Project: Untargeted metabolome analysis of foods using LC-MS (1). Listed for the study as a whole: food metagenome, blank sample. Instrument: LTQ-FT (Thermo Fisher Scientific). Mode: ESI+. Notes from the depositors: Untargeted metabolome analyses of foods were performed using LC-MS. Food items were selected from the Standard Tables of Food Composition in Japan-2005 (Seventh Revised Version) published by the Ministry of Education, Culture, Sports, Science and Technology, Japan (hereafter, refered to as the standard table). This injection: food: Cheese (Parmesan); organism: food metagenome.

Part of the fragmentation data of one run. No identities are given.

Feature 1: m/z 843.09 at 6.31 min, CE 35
peak 824.995 45
peak 806.560 47
peak 797.897 48
peak 785.248 19
peak 669.814 100

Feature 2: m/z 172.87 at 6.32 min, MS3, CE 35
peak 117.112 94
peak 114.362 68
peak 94.347 100
peak 58.568 94

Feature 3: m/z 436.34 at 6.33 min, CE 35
peak 391.119 100
peak 295.263 3

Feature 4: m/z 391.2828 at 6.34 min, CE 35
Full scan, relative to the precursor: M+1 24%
peak 373.908 10
peak 364.076 10
peak 355.964 11
peak 350.967 34
peak 348.654 7
peak 334.290 8
peak 327.968 11
peak 280.065 92
peak 279.161 51
peak 261.736 51
peak 221.018 7
peak 168.044 24
peak 150.048 69
peak 149.031 100

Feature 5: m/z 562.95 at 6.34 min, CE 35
peak 544.712 100
peak 528.016 51
peak 527.269 99
peak 521.870 11
peak 516.951 34
peak 472.159 38
peak 461.788 28
peak 335.316 25

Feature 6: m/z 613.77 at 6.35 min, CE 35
peak 595.382 100
peak 572.927 94
peak 567.245 24

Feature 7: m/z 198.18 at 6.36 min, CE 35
peak 186.183 25
peak 183.975 36
peak 180.072 98
peak 170.089 20
peak 156.895 82
peak 128.163 36
peak 120.994 68
peak 107.115 37
peak 97.035 100
peak 95.888 29
peak 94.955 41
peak 93.043 23
peak 82.913 52
peak 69.019 34

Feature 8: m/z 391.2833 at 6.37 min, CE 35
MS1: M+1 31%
peak 368.770 8
peak 351.054 100
peak 347.117 8
peak 326.022 7
peak 310.982 10
peak 280.038 99
peak 278.787 43
peak 261.807 30
peak 259.748 42
peak 197.128 5
peak 167.993 35
peak 166.900 67
peak 150.078 35
peak 148.927 62

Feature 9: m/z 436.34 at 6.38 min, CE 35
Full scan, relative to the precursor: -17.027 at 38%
peak 415.457 3
peak 391.056 100
peak 260.841 6

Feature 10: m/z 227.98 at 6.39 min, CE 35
peak 211.136 5
peak 209.990 12
peak 200.083 7
peak 186.888 100
peak 182.224 3

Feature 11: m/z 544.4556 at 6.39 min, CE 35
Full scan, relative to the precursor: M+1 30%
peak 440.489 100
peak 439.360 34
peak 384.316 92
peak 272.257 73
peak 271.081 46

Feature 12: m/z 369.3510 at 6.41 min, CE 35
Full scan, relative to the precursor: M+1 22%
peak 313.258 27
peak 287.289 39
peak 273.280 52
peak 259.306 68
peak 257.303 86
peak 245.209 28
peak 243.280 100
peak 219.169 37
peak 215.198 40
peak 203.181 41
peak 189.205 58
peak 161.121 46
peak 146.986 35
peak 135.121 48

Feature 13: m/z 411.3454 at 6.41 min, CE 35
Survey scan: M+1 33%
peak 402.177 37
peak 393.107 53
peak 384.419 52
peak 238.985 100
peak 211.100 26
peak 183.089 43
peak 169.959 15
peak 155.030 48
peak 150.966 39
peak 135.926 36
peak 122.924 31

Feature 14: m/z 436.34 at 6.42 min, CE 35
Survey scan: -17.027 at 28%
peak 418.032 5
peak 391.119 100

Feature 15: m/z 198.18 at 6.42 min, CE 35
peak 180.187 100
peak 163.057 15
peak 157.001 43
peak 152.110 20
peak 125.140 20
peak 121.162 18
peak 114.062 19
peak 109.014 17
peak 106.908 44
peak 100.031 53
peak 96.871 48
peak 83.035 31
peak 80.978 22
peak 69.027 18

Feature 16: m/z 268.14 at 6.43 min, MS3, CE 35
peak 252.215 6
peak 212.051 100

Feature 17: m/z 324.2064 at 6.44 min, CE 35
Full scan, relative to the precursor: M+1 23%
peak 268.228 100

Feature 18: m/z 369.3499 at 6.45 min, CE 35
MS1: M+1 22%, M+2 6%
peak 328.021 18
peak 287.328 53
peak 273.288 59
peak 261.255 20
peak 257.302 100
peak 243.149 60
peak 233.244 55
peak 229.152 36
peak 203.080 44
peak 179.143 20
peak 161.085 26
peak 149.095 23
peak 147.128 24
peak 135.125 34

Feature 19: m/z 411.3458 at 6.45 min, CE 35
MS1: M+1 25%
peak 393.766 8
peak 387.801 23
peak 380.953 14
peak 369.733 100
peak 353.117 37
peak 257.140 18
peak 239.266 67
peak 229.144 12
peak 210.878 34
peak 183.159 38
peak 165.190 10
peak 154.988 41
peak 126.985 45

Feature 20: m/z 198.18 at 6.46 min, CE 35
peak 179.974 100
peak 169.996 45
peak 163.099 45
peak 151.993 21
peak 127.968 48
peak 125.103 29
peak 120.925 38
peak 113.974 32
peak 110.982 43
peak 106.990 61
peak 96.918 69
peak 95.031 27
peak 82.879 70
peak 68.973 35

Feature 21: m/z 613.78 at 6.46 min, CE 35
peak 593.206 90
peak 523.997 72
peak 209.464 100

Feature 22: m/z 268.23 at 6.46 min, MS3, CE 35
peak 252.170 4
peak 212.140 100

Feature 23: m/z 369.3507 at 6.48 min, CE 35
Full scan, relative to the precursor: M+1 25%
peak 313.341 28
peak 273.293 50
peak 259.198 44
peak 257.062 46
peak 243.232 100
peak 233.221 58
peak 219.136 22
peak 217.243 36
peak 203.239 53
peak 201.148 17
peak 189.128 24
peak 175.145 28
peak 161.108 33
peak 147.037 32

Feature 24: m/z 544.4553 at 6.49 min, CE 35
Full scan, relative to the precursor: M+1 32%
peak 498.054 8
peak 439.529 100
peak 411.504 18
peak 383.291 45
peak 355.358 44
peak 299.227 20
peak 271.129 29
peak 242.978 5
peak 199.994 14

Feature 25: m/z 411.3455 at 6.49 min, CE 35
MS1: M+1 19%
peak 394.244 26
peak 393.252 17
peak 364.735 23
peak 264.846 18
peak 239.166 100
peak 228.969 21
peak 221.254 15
peak 212.892 33
peak 211.033 28
peak 186.928 12
peak 165.095 22
peak 154.999 96
peak 138.022 29
peak 126.923 20

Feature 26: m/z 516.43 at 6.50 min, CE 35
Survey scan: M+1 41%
peak 471.129 3
peak 427.786 3
peak 411.483 100
peak 383.388 56
peak 355.330 15
peak 327.292 14
peak 299.264 31
peak 271.325 28
peak 243.195 31

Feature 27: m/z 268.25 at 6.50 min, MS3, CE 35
peak 252.056 9
peak 212.053 100

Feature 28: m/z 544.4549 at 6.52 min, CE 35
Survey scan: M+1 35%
peak 526.781 5
peak 502.552 6
peak 479.310 3
peak 470.203 5
peak 439.477 100
peak 411.489 40
peak 383.441 14
peak 327.327 25
peak 299.199 26
peak 271.342 31
peak 244.099 4

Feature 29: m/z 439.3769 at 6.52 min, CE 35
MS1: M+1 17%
peak 431.137 47
peak 421.059 90
peak 398.092 100
peak 394.227 89
peak 393.034 85
peak 381.181 60
peak 378.006 39
peak 355.108 94
peak 350.024 49
peak 349.062 35
peak 263.970 32
peak 238.965 49
peak 134.925 35
peak 126.996 67

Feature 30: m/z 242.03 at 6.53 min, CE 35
peak 224.160 6
peak 214.087 12
peak 200.879 100
peak 126.071 19

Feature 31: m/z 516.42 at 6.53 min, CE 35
peak 497.964 4
peak 480.887 5
peak 477.461 21
peak 475.027 6
peak 439.706 3
peak 411.420 100
peak 383.405 64
peak 327.272 20
peak 271.330 19
peak 243.254 16

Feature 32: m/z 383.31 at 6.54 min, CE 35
peak 365.180 100
peak 360.118 26
peak 342.125 39
peak 309.064 42
peak 294.986 40
peak 239.041 23
peak 210.842 18
peak 182.833 30
peak 127.167 23

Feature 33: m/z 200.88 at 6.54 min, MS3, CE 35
peak 185.796 44
peak 173.814 7
peak 156.730 18
peak 154.962 100
peak 137.881 10

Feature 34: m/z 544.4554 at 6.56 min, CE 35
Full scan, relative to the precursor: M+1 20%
peak 526.994 3
peak 525.730 4
peak 499.040 5
peak 439.406 100
peak 411.358 35
peak 383.447 19
peak 355.411 23
peak 327.343 11
peak 299.203 52
peak 271.232 45
peak 243.075 10

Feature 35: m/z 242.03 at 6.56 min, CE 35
peak 224.039 10
peak 200.841 100

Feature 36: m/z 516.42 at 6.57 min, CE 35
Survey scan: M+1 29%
peak 497.780 6
peak 458.389 9
peak 411.384 100
peak 383.362 35
peak 355.323 5
peak 327.253 8
peak 299.148 38
peak 271.255 16
peak 243.054 23

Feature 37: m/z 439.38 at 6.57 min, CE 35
peak 430.900 38
peak 421.744 58
peak 409.479 55
peak 398.205 74
peak 379.958 41
peak 313.882 15
peak 211.012 100
peak 182.972 36
peak 165.208 58

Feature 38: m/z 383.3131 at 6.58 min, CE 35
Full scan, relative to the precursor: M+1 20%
peak 364.829 96
peak 355.311 14
peak 347.984 15
peak 341.934 51
peak 283.036 16
peak 239.040 100
peak 235.055 12
peak 224.204 10
peak 210.959 33
peak 197.118 15
peak 190.013 10
peak 182.986 38
peak 154.927 10
peak 123.044 29

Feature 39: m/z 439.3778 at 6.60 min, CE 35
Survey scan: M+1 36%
peak 400.969 18
peak 398.295 23
peak 394.340 32
peak 382.779 13
peak 381.988 11
peak 364.784 13
peak 347.083 9
peak 307.781 30
peak 295.170 21
peak 239.090 100
peak 211.089 49
peak 183.028 16
peak 154.982 31
peak 126.922 12

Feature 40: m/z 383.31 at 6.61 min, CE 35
peak 365.131 43
peak 359.107 14
peak 355.898 8
peak 341.803 40
peak 295.219 8
peak 293.090 10
peak 267.090 23
peak 257.271 10
peak 239.110 100
peak 210.911 43
peak 183.157 14
peak 154.992 41
peak 127.003 27
peak 125.040 25

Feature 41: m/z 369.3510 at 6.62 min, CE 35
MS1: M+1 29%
peak 288.268 62
peak 287.038 87
peak 274.312 100
peak 260.270 33
peak 259.139 29
peak 258.106 65
peak 257.040 45
peak 244.256 85
peak 243.249 73
peak 233.204 36
peak 216.224 39
peak 215.227 54
peak 161.052 33
peak 148.086 50

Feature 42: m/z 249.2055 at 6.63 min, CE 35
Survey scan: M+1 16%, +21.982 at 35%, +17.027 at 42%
peak 231.008 6
peak 220.998 8
peak 203.051 9
peak 175.132 5
peak 172.895 100
peak 158.852 6

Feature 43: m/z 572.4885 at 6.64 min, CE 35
peak 554.401 42
peak 530.977 63
peak 528.592 100
peak 525.951 23
peak 518.878 56
peak 513.735 43
peak 504.974 21
peak 466.847 52
peak 179.014 42

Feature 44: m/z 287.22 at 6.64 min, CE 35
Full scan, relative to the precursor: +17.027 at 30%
peak 269.184 100
peak 259.063 32
peak 257.083 25
peak 256.307 34
peak 246.757 25
peak 246.080 68
peak 242.903 23
peak 224.993 51
peak 222.999 21
peak 198.985 45
peak 174.916 30
peak 162.852 30
peak 146.969 29
peak 124.872 27

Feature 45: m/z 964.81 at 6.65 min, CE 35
peak 948.134 100
peak 335.121 33

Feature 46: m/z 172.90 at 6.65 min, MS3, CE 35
peak 116.596 100
peak 114.901 52
peak 111.836 27
peak 97.132 20

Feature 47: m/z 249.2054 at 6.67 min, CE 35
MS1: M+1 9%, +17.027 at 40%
peak 231.015 19
peak 220.749 10
peak 203.124 5
peak 193.048 4
peak 174.865 5
peak 172.935 100
peak 158.921 9
peak 132.883 3
peak 116.946 8

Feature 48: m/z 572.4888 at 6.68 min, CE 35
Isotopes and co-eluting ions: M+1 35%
peak 554.606 56
peak 536.390 43
peak 508.393 42
peak 410.473 21
peak 409.173 41
peak 355.330 77
peak 211.897 100

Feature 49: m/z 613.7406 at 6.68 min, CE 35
peak 595.951 50
peak 594.644 16
peak 572.930 35
peak 572.191 100
peak 567.113 23
peak 533.853 51
peak 510.025 99

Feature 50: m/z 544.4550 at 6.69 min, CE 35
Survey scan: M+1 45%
peak 456.777 74
peak 440.372 35
peak 412.308 100
peak 411.459 38
peak 328.374 77
peak 299.125 49
peak 244.118 49

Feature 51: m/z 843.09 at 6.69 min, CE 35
peak 825.309 100
peak 780.226 55
peak 754.888 80
peak 719.464 37
peak 706.660 14

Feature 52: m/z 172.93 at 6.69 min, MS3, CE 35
peak 116.880 100
peak 114.829 23
peak 113.256 10
peak 58.887 33

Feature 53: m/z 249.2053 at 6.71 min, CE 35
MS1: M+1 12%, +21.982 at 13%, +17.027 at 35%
peak 231.080 5
peak 222.231 6
peak 220.759 12
peak 175.050 18
peak 172.945 100
peak 171.922 7
peak 168.063 4
peak 160.850 3
peak 159.080 9
peak 114.905 52

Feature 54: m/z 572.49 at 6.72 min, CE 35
peak 555.282 19
peak 519.297 12
peak 511.237 16
peak 474.271 11
peak 383.262 25
peak 225.062 100

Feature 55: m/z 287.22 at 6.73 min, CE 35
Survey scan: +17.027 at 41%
peak 268.881 89
peak 250.969 18
peak 246.053 100
peak 245.148 84
peak 241.930 16
peak 240.955 98
peak 227.161 30
peak 225.028 41
peak 223.077 78
peak 211.194 71
peak 199.052 76
peak 187.025 29
peak 130.989 20
peak 111.089 19

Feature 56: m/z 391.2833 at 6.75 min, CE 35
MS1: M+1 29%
peak 375.070 23
peak 373.744 10
peak 350.999 17
peak 346.009 11
peak 280.033 39
peak 278.898 62
peak 260.315 18
peak 228.825 6
peak 167.051 10
peak 149.966 100
peak 148.985 70
peak 120.874 4

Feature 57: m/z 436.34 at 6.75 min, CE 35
peak 407.914 4
peak 391.124 100

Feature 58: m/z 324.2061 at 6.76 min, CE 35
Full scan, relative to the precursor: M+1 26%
peak 269.289 100
peak 268.185 31

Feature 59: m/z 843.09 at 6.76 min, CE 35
peak 824.847 14
peak 824.194 100
peak 808.265 32
peak 796.726 9
peak 770.715 13
peak 760.597 20
peak 443.751 15
peak 337.116 5

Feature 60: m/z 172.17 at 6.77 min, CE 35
peak 155.177 8
peak 154.074 42
peak 135.939 18
peak 130.852 100
peak 126.010 25
peak 113.887 21

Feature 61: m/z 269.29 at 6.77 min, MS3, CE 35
peak 253.154 9
peak 213.178 100
peak 212.293 27

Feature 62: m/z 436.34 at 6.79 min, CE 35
peak 419.425 5
peak 391.213 100
peak 390.476 7
peak 260.877 4
peak 149.173 4

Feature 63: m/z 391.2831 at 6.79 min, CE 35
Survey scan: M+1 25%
peak 332.843 7
peak 279.966 74
peak 278.755 11
peak 269.812 7
peak 262.032 8
peak 167.970 15
peak 166.943 54
peak 149.866 17
peak 149.048 100

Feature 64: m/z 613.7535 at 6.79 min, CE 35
peak 577.982 100

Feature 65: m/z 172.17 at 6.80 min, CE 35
peak 155.002 4
peak 153.859 22
peak 130.958 100
peak 126.149 19
peak 85.980 3

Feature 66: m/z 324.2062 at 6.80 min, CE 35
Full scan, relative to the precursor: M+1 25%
peak 297.068 5
peak 269.266 100
peak 268.139 25

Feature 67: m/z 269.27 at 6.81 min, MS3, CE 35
peak 253.209 10
peak 213.033 100
peak 212.080 48

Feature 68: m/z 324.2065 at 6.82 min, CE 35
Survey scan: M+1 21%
peak 268.120 100

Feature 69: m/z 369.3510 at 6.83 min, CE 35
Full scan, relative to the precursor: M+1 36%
peak 327.183 52
peak 287.354 100
peak 273.249 37
peak 259.190 61
peak 257.241 39
peak 247.293 33
peak 243.194 73
peak 233.246 78
peak 229.224 41
peak 217.243 34
peak 215.254 30
peak 203.189 57
peak 189.201 57
peak 147.077 57

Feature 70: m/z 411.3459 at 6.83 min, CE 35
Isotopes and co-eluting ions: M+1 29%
peak 369.985 100
peak 267.035 17
peak 239.210 54
peak 211.170 27
peak 182.991 47

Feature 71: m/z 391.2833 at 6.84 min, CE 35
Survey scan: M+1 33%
peak 329.307 31
peak 280.132 100
peak 279.056 14
peak 260.977 48
peak 168.047 12
peak 166.982 36
peak 149.868 7
peak 148.923 47

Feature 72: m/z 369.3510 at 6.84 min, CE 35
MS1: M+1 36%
peak 329.221 61
peak 314.332 74
peak 274.273 63
peak 273.257 97
peak 259.250 80
peak 246.261 56
peak 244.278 100
peak 234.133 94
peak 228.808 63
peak 215.095 56
peak 204.123 77
peak 203.171 85
peak 201.011 59
peak 162.058 71

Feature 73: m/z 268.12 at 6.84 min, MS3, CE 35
peak 252.247 6
peak 212.040 100

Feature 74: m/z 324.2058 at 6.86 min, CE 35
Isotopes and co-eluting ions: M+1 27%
peak 268.155 100

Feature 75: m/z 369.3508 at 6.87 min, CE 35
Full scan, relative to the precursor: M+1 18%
peak 327.185 27
peak 313.279 28
peak 287.287 69
peak 273.252 30
peak 259.093 53
peak 257.292 66
peak 247.210 31
peak 243.290 100
peak 233.236 69
peak 229.244 32
peak 215.133 58
peak 203.213 30
peak 161.063 32
peak 134.979 42

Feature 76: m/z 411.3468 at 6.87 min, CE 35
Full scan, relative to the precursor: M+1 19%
peak 393.161 41
peak 385.231 40
peak 370.265 63
peak 279.079 18
peak 267.042 44
peak 242.107 73
peak 239.262 60
peak 211.081 25
peak 187.049 34
peak 178.929 81
peak 154.803 100
peak 151.148 18

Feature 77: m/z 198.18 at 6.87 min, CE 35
peak 180.014 100
peak 156.937 67
peak 142.018 28
peak 139.097 17
peak 135.024 34
peak 128.125 14
peak 125.049 31
peak 121.082 26
peak 114.019 20
peak 106.876 26
peak 96.879 89
peak 95.098 26
peak 82.940 28
peak 71.927 19

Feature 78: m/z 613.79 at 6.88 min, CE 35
peak 523.416 41
peak 351.443 100

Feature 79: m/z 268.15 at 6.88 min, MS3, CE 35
peak 212.044 100

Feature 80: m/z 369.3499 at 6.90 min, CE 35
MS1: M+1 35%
peak 328.409 32
peak 299.355 21
peak 285.284 32
peak 273.181 83
peak 271.332 32
peak 259.205 39
peak 257.287 20
peak 243.231 100
peak 229.167 24
peak 203.219 48
peak 189.172 72
peak 175.131 53
peak 161.134 81
peak 120.991 28

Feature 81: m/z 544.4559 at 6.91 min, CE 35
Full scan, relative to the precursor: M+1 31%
peak 526.650 5
peak 503.878 4
peak 502.990 4
peak 499.011 19
peak 483.532 6
peak 444.178 3
peak 439.421 100
peak 411.473 22
peak 355.424 15
peak 327.348 8
peak 299.301 56
peak 271.332 45

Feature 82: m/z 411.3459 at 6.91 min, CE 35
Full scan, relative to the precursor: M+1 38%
peak 393.542 92
peak 369.656 89
peak 211.213 100

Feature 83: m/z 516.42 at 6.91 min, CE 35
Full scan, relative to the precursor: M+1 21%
peak 497.976 18
peak 495.754 20
peak 489.783 15
peak 474.720 8
peak 439.665 17
peak 411.934 8
peak 411.332 100
peak 383.413 41
peak 327.212 11
peak 299.278 20
peak 271.289 59
peak 263.081 7
peak 243.135 97

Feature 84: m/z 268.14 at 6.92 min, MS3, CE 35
peak 252.171 8
peak 212.058 100

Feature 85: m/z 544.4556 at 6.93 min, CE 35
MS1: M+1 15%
peak 526.925 4
peak 525.254 4
peak 467.561 3
peak 439.482 100
peak 411.382 20
peak 383.378 12
peak 355.392 28
peak 327.210 11
peak 271.282 11
peak 243.916 3

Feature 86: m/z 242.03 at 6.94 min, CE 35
peak 224.116 14
peak 214.041 7
peak 200.808 100

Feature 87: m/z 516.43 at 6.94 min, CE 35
peak 497.980 4
peak 472.355 3
peak 471.548 4
peak 461.515 8
peak 411.373 100
peak 355.398 12
peak 327.379 19
peak 299.257 16
peak 271.304 23
peak 243.135 28

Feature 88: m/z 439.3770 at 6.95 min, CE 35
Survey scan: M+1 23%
peak 425.088 50
peak 252.918 64
peak 239.088 26
peak 225.073 34
peak 183.126 52
peak 155.129 100

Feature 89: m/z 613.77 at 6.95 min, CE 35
peak 567.459 100

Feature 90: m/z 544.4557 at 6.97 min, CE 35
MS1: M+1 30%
peak 535.612 5
peak 527.108 4
peak 525.823 5
peak 520.605 9
peak 439.468 100
peak 411.392 20
peak 383.387 10
peak 355.370 15
peak 327.106 20
peak 299.235 51
peak 271.284 50
peak 243.304 12

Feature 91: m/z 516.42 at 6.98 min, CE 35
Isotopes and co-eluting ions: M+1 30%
peak 499.537 7
peak 485.828 4
peak 411.392 100
peak 383.253 36
peak 355.342 11
peak 332.026 3
peak 299.227 16
peak 271.179 29
peak 243.235 17
peak 215.034 4
